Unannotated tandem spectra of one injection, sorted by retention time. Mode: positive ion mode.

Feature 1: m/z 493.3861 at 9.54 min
BEGIN PEAKS
111.009; 87
134.088; 92
166.984; 64
205.201; 92
223.130; 92
229.059; 79
243.234; 82
245.810; 81
269.134; 307
274.817; 60
275.175; 79
282.100; 116
289.786; 87
301.791; 64
307.792; 84
318.760; 81
318.785; 205
318.814; 60
325.142; 88
350.133; 88
361.803; 62
381.129; 74
381.255; 1000
381.784; 67
382.266; 405
383.265; 154
408.785; 62
427.814; 105
END PEAKS

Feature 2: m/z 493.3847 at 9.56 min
BEGIN PEAKS
165.137; 57
167.066; 123
190.108; 74
199.109; 59
199.964; 68
223.134; 76
246.817; 61
269.137; 259
273.113; 66
316.818; 82
318.800; 264
329.107; 67
336.327; 63
336.814; 107
363.773; 93
365.770; 76
381.257; 583
381.794; 128
382.249; 107
382.813; 60
383.262; 57
408.245; 68
408.781; 117
416.793; 69
419.209; 67
420.411; 53
481.249; 54
493.381; 1000
END PEAKS

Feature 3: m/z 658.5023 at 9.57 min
BEGIN PEAKS
150.087; 15
225.050; 19
225.077; 32
227.089; 21
260.211; 22
265.123; 21
276.120; 16
321.240; 15
322.117; 21
343.217; 43
416.237; 33
417.308; 18
434.250; 124
434.297; 16
435.265; 48
546.375; 351
546.516; 18
547.386; 120
548.379; 21
550.328; 14
625.476; 23
655.508; 16
656.476; 28
658.502; 1000
END PEAKS

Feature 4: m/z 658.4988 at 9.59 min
BEGIN PEAKS
142.097; 32
179.068; 27
205.193; 25
207.059; 26
225.142; 26
227.096; 45
279.131; 31
321.072; 32
321.123; 26
322.114; 28
327.164; 29
341.197; 23
370.195; 32
377.142; 31
432.237; 59
434.241; 83
435.190; 26
435.251; 71
469.338; 25
525.423; 34
544.282; 28
544.353; 39
546.380; 258
547.378; 125
548.380; 29
656.437; 45
656.469; 39
658.499; 1000
END PEAKS

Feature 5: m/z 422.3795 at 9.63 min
BEGIN PEAKS
107.090; 25
162.014; 58
167.012; 51
167.995; 57
185.015; 54
227.138; 75
231.933; 39
238.178; 66
255.165; 71
257.268; 31
328.973; 58
336.270; 176
337.271; 74
350.272; 99
422.374; 1000
END PEAKS

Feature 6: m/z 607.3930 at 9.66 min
BEGIN PEAKS
147.112; 155
149.098; 173
155.121; 136
155.142; 204
220.214; 136
239.187; 204
295.166; 171
306.951; 206
310.294; 247
313.279; 214
319.228; 266
328.177; 142
379.036; 140
383.139; 474
423.249; 155
439.194; 371
440.227; 237
441.296; 138
495.268; 1000
496.271; 398
552.333; 379
553.010; 151
559.453; 289
562.435; 140
579.296; 198
596.164; 212
604.412; 278
605.370; 190
END PEAKS

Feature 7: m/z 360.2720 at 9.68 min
BEGIN PEAKS
162.034; 105
238.908; 73
241.267; 73
257.237; 58
279.315; 106
360.269; 1000
END PEAKS

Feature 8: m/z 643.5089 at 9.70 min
BEGIN PEAKS
177.088; 1000
178.091; 98
193.119; 398
194.127; 92
337.236; 331
338.236; 100
353.265; 52
497.381; 141
END PEAKS

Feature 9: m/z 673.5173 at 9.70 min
BEGIN PEAKS
96.054; 113
147.903; 98
155.011; 143
174.121; 84
177.086; 1000
179.109; 114
189.068; 96
193.121; 570
194.117; 101
243.070; 85
245.226; 89
249.147; 122
265.175; 600
266.182; 101
297.215; 83
337.233; 579
353.254; 259
356.131; 158
402.312; 77
425.321; 253
426.293; 77
426.319; 89
478.361; 97
497.389; 256
498.383; 172
558.392; 98
604.534; 96
614.504; 94
END PEAKS

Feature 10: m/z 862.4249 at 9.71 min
BEGIN PEAKS
164.079; 497
227.915; 533
242.913; 515
253.932; 461
265.105; 540
292.051; 594
323.195; 467
339.140; 563
355.140; 503
380.052; 491
476.135; 509
490.143; 709
492.127; 467
506.157; 636
510.510; 461
517.169; 461
528.068; 582
546.170; 655
548.171; 594
597.484; 600
599.491; 1000
732.325; 545
826.381; 673
826.427; 1000
827.397; 515
844.419; 461
858.621; 648
859.008; 563
END PEAKS

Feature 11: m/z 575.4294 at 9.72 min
BEGIN PEAKS
111.109; 145
124.082; 123
165.160; 112
175.064; 204
202.061; 112
214.157; 126
215.187; 102
251.051; 120
255.210; 108
275.944; 99
280.159; 140
282.954; 149
301.075; 97
309.083; 143
322.117; 120
351.125; 95
352.190; 205
391.323; 102
393.172; 158
406.293; 110
463.298; 327
464.301; 236
529.264; 92
529.334; 107
548.385; 133
573.016; 102
573.418; 146
575.432; 1000
END PEAKS

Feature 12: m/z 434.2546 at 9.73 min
BEGIN PEAKS
95.084; 113
100.108; 71
135.013; 82
166.988; 254
167.995; 1000
168.028; 56
169.003; 81
169.994; 61
206.882; 89
212.019; 110
217.014; 94
407.223; 108
434.251; 753
END PEAKS

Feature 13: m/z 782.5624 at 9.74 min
BEGIN PEAKS
135.108; 53
184.074; 1000
185.978; 50
208.000; 101
217.087; 51
229.188; 68
236.032; 55
237.114; 47
245.195; 57
251.140; 73
278.929; 73
297.138; 64
325.210; 62
332.236; 74
333.187; 47
368.325; 57
397.228; 47
424.828; 46
433.303; 48
435.083; 52
439.218; 66
451.325; 59
504.252; 64
532.472; 47
580.380; 52
722.388; 51
780.519; 51
782.555; 64
END PEAKS

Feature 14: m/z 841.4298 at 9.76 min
BEGIN PEAKS
107.041; 201
119.042; 64
149.063; 106
163.085; 76
163.107; 194
177.110; 58
219.091; 144
219.167; 142
311.113; 59
415.179; 203
415.304; 65
416.178; 79
457.191; 62
519.389; 67
563.229; 1000
563.345; 88
564.237; 420
565.226; 71
619.290; 557
620.295; 284
675.347; 77
676.344; 99
676.378; 60
677.373; 58
711.287; 72
712.256; 64
712.311; 62
767.361; 59
END PEAKS

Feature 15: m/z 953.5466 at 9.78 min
BEGIN PEAKS
149.056; 109
159.079; 56
163.112; 456
300.068; 54
415.169; 149
416.177; 71
457.208; 55
471.234; 88
563.221; 1000
564.231; 271
565.219; 126
618.994; 65
619.194; 67
619.237; 80
619.284; 374
619.335; 299
620.294; 121
675.361; 292
675.429; 80
676.349; 343
677.386; 69
711.274; 71
712.282; 125
729.281; 120
731.403; 299
732.407; 172
732.572; 57
879.555; 67
END PEAKS

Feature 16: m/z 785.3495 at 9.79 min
BEGIN PEAKS
107.024; 180
107.048; 188
124.997; 114
147.086; 82
160.116; 98
184.072; 324
201.084; 110
219.178; 349
220.179; 88
231.143; 140
298.153; 96
327.283; 129
415.180; 242
416.181; 103
419.512; 82
457.193; 185
522.386; 74
563.230; 1000
563.972; 51
564.227; 151
565.248; 70
619.301; 518
620.266; 100
663.449; 65
737.619; 66
768.341; 55
783.016; 109
783.628; 93
END PEAKS

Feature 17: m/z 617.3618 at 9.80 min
BEGIN PEAKS
164.112; 59
205.115; 80
219.174; 1000
220.174; 113
221.172; 61
291.108; 113
306.145; 77
313.269; 59
317.081; 187
317.122; 65
318.086; 60
333.113; 370
335.083; 63
337.154; 67
351.126; 224
362.334; 82
476.260; 84
477.226; 69
477.986; 77
493.199; 63
495.231; 60
533.219; 73
539.991; 70
540.021; 156
551.261; 67
558.008; 193
569.300; 120
577.203; 59
END PEAKS

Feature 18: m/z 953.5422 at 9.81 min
BEGIN PEAKS
107.049; 135
163.110; 192
205.124; 283
206.127; 98
219.106; 128
235.205; 122
249.114; 101
353.187; 143
381.118; 118
403.151; 137
415.160; 219
471.226; 105
471.265; 128
563.236; 938
564.238; 526
570.278; 109
619.287; 622
620.281; 486
637.305; 154
675.359; 1000
676.366; 372
677.339; 170
729.298; 189
731.414; 543
732.446; 438
767.324; 109
785.342; 113
859.605; 102
END PEAKS

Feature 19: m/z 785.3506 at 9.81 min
BEGIN PEAKS
107.048; 275
121.065; 101
147.081; 137
149.062; 194
163.113; 423
184.072; 1000
185.073; 203
219.172; 179
219.193; 138
220.177; 92
249.132; 120
253.218; 98
275.165; 125
391.263; 122
415.174; 285
475.280; 93
525.845; 96
559.480; 102
563.224; 752
564.234; 120
564.278; 104
619.298; 453
711.273; 107
712.299; 90
737.590; 105
757.020; 111
763.074; 135
781.647; 95
END PEAKS

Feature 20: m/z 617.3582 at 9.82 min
BEGIN PEAKS
161.122; 80
219.176; 1000
220.174; 212
261.200; 78
288.186; 101
291.102; 102
295.037; 104
299.232; 88
308.138; 148
310.011; 105
331.954; 81
333.092; 182
333.146; 115
335.095; 85
336.116; 191
337.148; 87
351.075; 87
351.129; 395
375.163; 85
413.996; 78
458.005; 94
475.178; 129
476.296; 78
493.181; 87
539.983; 127
540.016; 168
589.284; 105
595.225; 101
END PEAKS

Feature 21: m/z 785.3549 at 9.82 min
BEGIN PEAKS
149.036; 90
163.115; 181
171.069; 117
179.073; 99
184.072; 1000
185.958; 112
207.215; 102
219.168; 101
220.178; 87
237.213; 149
250.117; 92
275.099; 87
280.955; 88
314.229; 102
323.298; 81
325.203; 143
398.166; 83
415.179; 143
416.183; 101
521.451; 115
563.224; 447
564.235; 95
581.628; 117
619.322; 116
620.296; 88
674.379; 91
782.185; 178
783.557; 138
END PEAKS

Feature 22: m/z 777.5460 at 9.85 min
BEGIN PEAKS
105.083; 330
111.108; 397
147.129; 263
177.160; 310
184.071; 627
184.943; 253
206.105; 216
221.078; 293
239.082; 279
265.061; 239
267.086; 1000
282.101; 236
285.099; 744
286.106; 236
287.135; 249
295.126; 293
324.995; 269
339.337; 232
398.229; 219
451.247; 216
524.385; 239
584.491; 229
663.405; 266
664.407; 239
718.524; 404
719.443; 242
719.559; 374
775.528; 839
END PEAKS

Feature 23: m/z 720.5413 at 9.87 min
BEGIN PEAKS
182.122; 93
204.105; 110
225.168; 108
278.138; 129
280.154; 80
294.166; 81
322.284; 111
324.150; 165
392.271; 142
436.265; 107
444.316; 89
452.271; 126
452.304; 169
454.284; 125
490.311; 94
496.304; 334
497.299; 97
498.281; 86
502.387; 82
548.395; 91
549.393; 111
565.404; 86
576.487; 99
608.408; 270
609.397; 95
609.436; 96
703.096; 86
720.550; 1000
END PEAKS

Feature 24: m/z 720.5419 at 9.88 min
BEGIN PEAKS
135.077; 59
173.079; 122
227.879; 53
257.132; 57
263.236; 72
278.141; 188
280.158; 122
324.144; 141
325.116; 59
353.138; 59
372.253; 79
384.163; 64
391.262; 102
404.119; 62
410.296; 60
436.262; 129
452.304; 78
493.383; 55
496.293; 432
497.250; 69
497.296; 57
498.287; 65
548.410; 55
564.427; 63
608.412; 574
609.419; 222
718.714; 59
720.541; 1000
END PEAKS

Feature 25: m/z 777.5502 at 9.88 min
BEGIN PEAKS
167.099; 93
177.095; 112
179.070; 109
184.072; 192
190.901; 137
193.090; 121
194.077; 92
221.086; 344
237.075; 109
247.062; 188
249.073; 105
250.076; 251
265.073; 99
267.086; 484
285.093; 125
340.236; 88
379.125; 92
409.266; 98
464.329; 140
519.408; 108
562.497; 97
605.422; 114
639.406; 160
665.424; 194
719.499; 171
775.520; 556
775.581; 98
777.549; 1000
END PEAKS

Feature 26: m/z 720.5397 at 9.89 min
BEGIN PEAKS
175.144; 81
212.095; 58
232.144; 66
234.144; 108
260.137; 75
275.046; 62
278.140; 137
281.166; 63
296.246; 62
321.299; 99
324.152; 181
372.244; 133
390.275; 105
410.148; 68
436.252; 173
452.304; 132
454.281; 82
496.293; 372
498.364; 70
550.410; 59
566.391; 60
603.524; 58
608.408; 386
609.417; 255
622.048; 63
718.433; 68
718.533; 65
720.543; 1000
END PEAKS

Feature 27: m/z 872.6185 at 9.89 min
BEGIN PEAKS
191.013; 49
198.134; 38
298.141; 45
305.070; 31
331.122; 39
334.160; 79
336.199; 31
344.138; 38
344.170; 32
362.158; 104
384.248; 41
462.198; 37
487.176; 34
518.356; 34
560.491; 39
629.413; 34
657.516; 53
687.420; 30
701.479; 30
760.510; 31
761.500; 74
764.036; 38
804.554; 48
810.573; 57
812.572; 61
870.619; 71
870.708; 31
872.616; 1000
END PEAKS

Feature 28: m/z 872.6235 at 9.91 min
BEGIN PEAKS
190.896; 111
219.190; 73
231.092; 91
234.118; 78
265.094; 109
283.255; 78
290.172; 73
315.293; 98
315.786; 123
316.126; 100
323.112; 84
344.159; 90
362.191; 179
427.331; 95
454.798; 87
504.325; 103
574.405; 78
584.374; 101
635.010; 85
698.455; 68
758.487; 70
762.516; 69
789.599; 119
812.598; 92
812.645; 89
870.516; 170
870.593; 249
872.624; 1000
END PEAKS

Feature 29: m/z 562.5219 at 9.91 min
BEGIN PEAKS
167.994; 52
172.083; 82
194.214; 78
206.190; 1000
207.193; 254
209.116; 96
210.174; 73
231.122; 74
234.222; 147
247.861; 49
251.042; 65
282.298; 51
309.327; 75
310.293; 83
327.335; 117
333.048; 88
360.328; 72
377.183; 44
394.300; 53
396.228; 44
499.128; 66
516.527; 71
560.530; 51
END PEAKS

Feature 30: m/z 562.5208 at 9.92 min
BEGIN PEAKS
163.173; 151
191.107; 153
206.143; 143
206.188; 1000
207.188; 200
207.220; 141
234.225; 365
235.225; 167
259.070; 165
282.277; 232
283.277; 153
309.327; 185
311.293; 97
363.336; 93
364.042; 101
378.199; 93
387.736; 161
430.263; 147
430.767; 91
467.154; 105
480.181; 149
515.353; 135
544.526; 177
545.505; 151
546.526; 153
559.498; 109
559.563; 127
560.490; 81
END PEAKS

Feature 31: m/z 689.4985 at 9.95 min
BEGIN PEAKS
131.033; 68
190.898; 46
264.826; 61
266.927; 48
271.112; 65
307.026; 55
308.147; 61
335.105; 53
337.250; 61
367.213; 49
391.161; 64
412.166; 66
465.239; 188
467.258; 73
520.952; 88
577.304; 73
577.372; 155
578.342; 46
578.402; 78
579.372; 129
582.008; 76
600.282; 69
624.940; 73
627.489; 62
645.628; 62
686.455; 49
687.466; 102
689.496; 1000
END PEAKS

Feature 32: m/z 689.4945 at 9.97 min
BEGIN PEAKS
95.084; 51
205.190; 42
206.030; 45
217.186; 42
223.164; 45
237.177; 64
239.051; 70
249.111; 41
260.172; 47
261.267; 64
340.977; 68
353.246; 54
409.315; 66
411.048; 50
438.983; 45
465.235; 74
467.053; 51
510.747; 51
577.378; 425
578.374; 149
579.373; 60
580.384; 57
589.553; 46
611.323; 59
629.483; 45
686.592; 44
687.277; 41
689.491; 1000
END PEAKS

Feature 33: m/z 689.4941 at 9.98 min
BEGIN PEAKS
111.115; 63
147.038; 41
147.113; 54
169.050; 51
173.160; 45
177.052; 41
184.919; 41
195.100; 83
203.108; 59
224.045; 46
239.066; 41
272.130; 54
295.167; 58
335.104; 46
348.188; 42
421.253; 45
454.735; 41
465.232; 78
525.255; 45
554.016; 49
555.002; 64
577.369; 443
578.378; 99
579.381; 155
582.885; 51
611.498; 48
686.505; 48
689.503; 1000
END PEAKS

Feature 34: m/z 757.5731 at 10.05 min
BEGIN PEAKS
131.948; 46
167.991; 33
184.069; 57
213.120; 37
215.040; 44
319.122; 31
323.190; 34
327.339; 35
363.161; 30
431.247; 88
432.234; 79
461.334; 39
488.388; 31
515.396; 71
516.375; 40
588.426; 35
597.472; 45
599.497; 46
599.616; 31
607.149; 34
616.608; 36
618.313; 31
621.473; 35
645.438; 83
646.420; 40
646.468; 36
754.643; 33
757.568; 1000
END PEAKS

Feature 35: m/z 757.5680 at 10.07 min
BEGIN PEAKS
120.968; 200
133.063; 101
164.013; 118
179.036; 91
184.078; 534
215.039; 102
233.077; 98
263.154; 104
315.103; 104
347.960; 129
372.170; 98
378.348; 98
386.142; 101
433.071; 116
551.266; 99
553.892; 125
587.457; 179
599.492; 172
621.468; 210
645.463; 138
646.464; 176
664.473; 94
678.948; 104
691.459; 92
692.502; 112
699.710; 92
719.402; 114
757.562; 1000
END PEAKS

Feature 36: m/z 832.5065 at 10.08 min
BEGIN PEAKS
185.138; 124
216.919; 150
228.118; 115
236.029; 302
252.073; 92
258.005; 89
286.014; 165
306.014; 123
310.287; 89
339.165; 108
379.390; 116
415.243; 155
416.242; 90
439.185; 94
439.244; 127
553.257; 116
575.549; 139
576.243; 124
576.299; 124
604.533; 92
653.063; 110
691.512; 100
706.993; 105
745.506; 177
762.180; 129
820.043; 132
829.545; 89
832.499; 1000
END PEAKS

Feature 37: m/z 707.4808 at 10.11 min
BEGIN PEAKS
167.084; 108
177.101; 172
185.003; 120
207.104; 106
209.039; 121
219.216; 86
261.127; 119
279.165; 97
297.240; 110
325.206; 130
335.166; 212
337.236; 211
337.270; 92
360.330; 104
377.312; 90
495.274; 119
605.375; 90
607.403; 137
639.433; 324
639.497; 1000
640.450; 108
640.509; 290
641.500; 253
644.477; 96
689.155; 85
703.539; 88
705.427; 142
705.523; 175
END PEAKS

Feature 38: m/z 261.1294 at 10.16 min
BEGIN PEAKS
184.103; 106
192.877; 168
215.886; 53
222.104; 81
261.131; 1000
END PEAKS

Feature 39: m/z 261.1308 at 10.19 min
BEGIN PEAKS
116.971; 85
117.991; 84
121.080; 175
168.071; 85
183.088; 146
184.101; 107
185.097; 94
204.123; 102
210.891; 126
215.893; 82
261.133; 1000
END PEAKS

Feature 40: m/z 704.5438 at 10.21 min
BEGIN PEAKS
159.114; 108
176.097; 135
185.131; 144
190.120; 230
234.073; 102
245.119; 154
253.145; 106
276.154; 157
279.191; 128
286.143; 607
287.144; 102
304.155; 683
322.169; 1000
323.167; 116
350.152; 265
350.188; 106
351.163; 117
388.282; 141
416.298; 104
434.294; 753
435.295; 105
462.280; 379
574.419; 227
575.428; 117
592.441; 145
593.440; 170
639.500; 184
701.567; 247
END PEAKS

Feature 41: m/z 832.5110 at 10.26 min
BEGIN PEAKS
215.174; 81
236.031; 200
240.148; 78
279.041; 65
282.971; 86
302.207; 72
325.233; 87
376.225; 97
439.211; 94
439.242; 88
530.276; 102
541.417; 92
555.226; 87
565.033; 72
576.295; 131
594.978; 70
599.526; 88
600.525; 99
617.086; 72
658.521; 71
718.507; 69
721.463; 69
742.980; 79
791.133; 64
829.724; 86
830.534; 69
830.667; 74
832.512; 1000
END PEAKS

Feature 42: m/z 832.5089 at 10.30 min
BEGIN PEAKS
138.053; 194
169.122; 141
236.031; 547
239.999; 150
258.017; 242
263.236; 130
281.040; 119
414.084; 119
415.217; 229
423.134; 102
439.230; 124
465.088; 105
497.024; 104
530.222; 115
551.067; 200
553.260; 174
564.981; 127
576.259; 354
599.504; 262
601.483; 189
623.517; 104
718.465; 109
828.127; 109
828.644; 122
829.601; 177
830.593; 109
830.650; 206
832.512; 1000
END PEAKS

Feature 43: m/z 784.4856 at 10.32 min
BEGIN PEAKS
95.083; 166
111.039; 127
124.092; 315
168.983; 145
169.082; 171
184.076; 1000
185.036; 107
190.002; 129
239.205; 122
256.070; 140
297.125; 109
306.310; 105
325.211; 208
326.223; 104
415.169; 112
422.176; 171
439.170; 110
504.247; 117
522.906; 127
575.528; 593
576.509; 109
672.422; 107
674.924; 119
700.007; 130
719.379; 143
780.884; 158
781.470; 124
781.638; 124
END PEAKS

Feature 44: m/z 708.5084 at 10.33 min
BEGIN PEAKS
148.988; 51
218.147; 45
439.192; 220
495.276; 717
496.269; 253
497.221; 71
551.335; 1000
552.219; 43
552.330; 376
552.411; 54
553.338; 152
607.388; 997
608.333; 118
608.397; 380
609.396; 52
663.389; 311
663.454; 562
664.393; 160
664.453; 268
665.469; 64
665.509; 41
687.476; 40
708.516; 41
END PEAKS

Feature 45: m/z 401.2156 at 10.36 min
BEGIN PEAKS
115.965; 82
117.957; 75
133.977; 80
147.119; 111
159.975; 118
191.143; 88
234.055; 84
246.080; 126
248.072; 124
248.105; 101
249.081; 91
250.081; 87
263.056; 111
264.104; 125
274.091; 183
275.098; 89
325.166; 79
325.650; 168
344.006; 88
346.153; 102
346.662; 126
352.680; 1000
353.182; 374
353.678; 284
354.181; 601
354.675; 242
359.982; 97
371.971; 94
END PEAKS

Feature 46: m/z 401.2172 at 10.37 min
BEGIN PEAKS
126.967; 57
147.108; 73
147.136; 43
148.116; 53
149.985; 46
161.143; 67
192.139; 67
218.036; 78
246.090; 192
267.098; 62
271.110; 57
274.097; 48
275.981; 74
308.112; 58
319.975; 43
337.027; 40
350.978; 74
352.043; 46
352.677; 1000
353.187; 295
353.320; 98
353.680; 763
354.178; 118
354.661; 53
355.675; 48
380.308; 51
399.246; 105
399.315; 43
END PEAKS

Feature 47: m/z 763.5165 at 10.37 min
BEGIN PEAKS
98.072; 57
99.069; 47
101.070; 1000
102.129; 55
120.967; 59
135.115; 47
153.129; 89
158.985; 46
163.981; 52
164.012; 94
184.071; 78
427.181; 52
527.294; 54
551.300; 78
599.509; 190
600.502; 59
608.218; 54
621.496; 161
622.487; 92
648.260; 54
663.442; 47
664.204; 49
664.263; 63
664.317; 90
665.314; 69
679.055; 54
719.391; 47
720.466; 181
END PEAKS

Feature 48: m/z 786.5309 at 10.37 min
BEGIN PEAKS
123.094; 139
124.086; 1000
125.085; 406
439.201; 51
495.271; 303
496.275; 156
551.332; 299
552.340; 82
575.509; 108
607.403; 235
608.391; 56
663.448; 98
END PEAKS

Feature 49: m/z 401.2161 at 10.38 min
BEGIN PEAKS
115.960; 84
117.955; 278
119.954; 223
120.953; 99
159.965; 127
193.107; 82
230.065; 140
234.030; 90
235.003; 92
246.096; 117
258.051; 125
264.032; 90
269.931; 89
287.972; 112
288.978; 106
309.994; 92
310.982; 117
315.026; 105
325.659; 122
328.968; 91
331.148; 121
345.149; 99
352.677; 1000
353.179; 216
353.676; 409
354.685; 161
394.892; 108
399.212; 118
END PEAKS

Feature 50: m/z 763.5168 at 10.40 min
BEGIN PEAKS
98.072; 96
101.069; 1000
108.090; 80
120.961; 158
137.131; 70
141.114; 82
145.997; 74
149.135; 82
164.011; 274
180.146; 93
191.165; 72
245.227; 66
495.248; 94
599.499; 359
600.482; 87
621.460; 197
621.504; 329
622.491; 201
627.460; 67
635.341; 65
641.507; 74
667.786; 97
702.542; 66
719.390; 66
719.434; 117
719.461; 95
760.459; 69
763.507; 87
END PEAKS

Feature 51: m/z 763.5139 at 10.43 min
BEGIN PEAKS
101.071; 1000
102.074; 148
120.967; 261
124.091; 107
138.973; 103
151.142; 112
164.008; 751
207.168; 96
321.296; 120
429.079; 103
440.235; 141
478.014; 99
539.940; 97
592.995; 130
599.081; 105
599.500; 489
599.559; 128
600.503; 204
621.475; 475
622.481; 277
622.528; 108
623.494; 169
640.493; 100
719.465; 308
720.463; 126
721.476; 157
761.466; 138
763.503; 258
END PEAKS

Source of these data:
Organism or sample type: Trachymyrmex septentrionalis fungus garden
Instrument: maXis
Run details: method: reverse phase C18, ESI positive, maXis Q-TOF; material: fungus garden; latitude and longitude as deposited: 33.08 N, 81.77 W; extract: dichloromethane-methanol 2:1
Dataset: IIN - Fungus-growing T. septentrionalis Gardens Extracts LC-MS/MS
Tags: Trachymyrmex septentrionalis, Fungus-growing ants
Repository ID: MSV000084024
